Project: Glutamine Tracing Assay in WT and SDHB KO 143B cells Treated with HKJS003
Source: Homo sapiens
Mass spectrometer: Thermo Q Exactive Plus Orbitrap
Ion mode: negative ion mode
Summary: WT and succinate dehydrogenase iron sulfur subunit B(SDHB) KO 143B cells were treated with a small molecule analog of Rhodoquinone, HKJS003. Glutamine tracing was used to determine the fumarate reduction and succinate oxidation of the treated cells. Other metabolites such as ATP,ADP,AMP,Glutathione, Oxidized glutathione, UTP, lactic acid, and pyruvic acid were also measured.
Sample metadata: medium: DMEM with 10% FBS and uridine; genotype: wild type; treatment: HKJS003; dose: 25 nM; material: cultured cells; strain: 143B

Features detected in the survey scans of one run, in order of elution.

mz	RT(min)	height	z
115.029	11.42	1.2e5	-
212.057	11.42	1.1e5	-
190.062	11.42	1.1e5	-
172.070	11.42	1.1e5	-
118.004	11.42	1.1e5	-
218.068	11.42	1.0e5	-
149.054	11.42	1.0e5	-
215.068	11.42	9.4e4	-
146.046	11.42	9.3e4	-
201.089	11.42	9.3e4	-
227.105	11.42	9.3e4	-
108.032	11.42	8.9e4	-
197.083	11.42	8.8e4	-
160.070	11.42	8.7e4	-
174.041	11.42	8.6e4	-
220.084	11.42	8.5e4	-
117.045	11.42	7.5e4	-
135.038	11.42	7.3e4	-
231.089	11.42	7.3e4	-
259.095	11.42	6.8e4	-
222.078	11.42	6.7e4	-
163.051	11.42	6.7e4	-
153.066	11.42	6.7e4	-
242.068	11.42	6.5e4	-
164.065	11.42	6.4e4	-
164.115	11.42	6.3e4	-
95.060	11.42	6.2e4	-
206.068	11.42	6.1e4	-
137.071	11.42	6.0e4	-
229.073	11.42	5.8e4	-
130.050	11.42	5.7e4	-
254.105	11.42	5.6e4	-
257.079	11.42	5.2e4	-
238.085	11.42	5.0e4	-
175.015	11.44	5.2e4	-
338.049	11.49	1.5e5	-
72.992	11.49	6.2e4	-
150.001	11.49	6.0e4	-
189.041	11.49	5.9e4	-
99.008	11.49	5.4e4	-
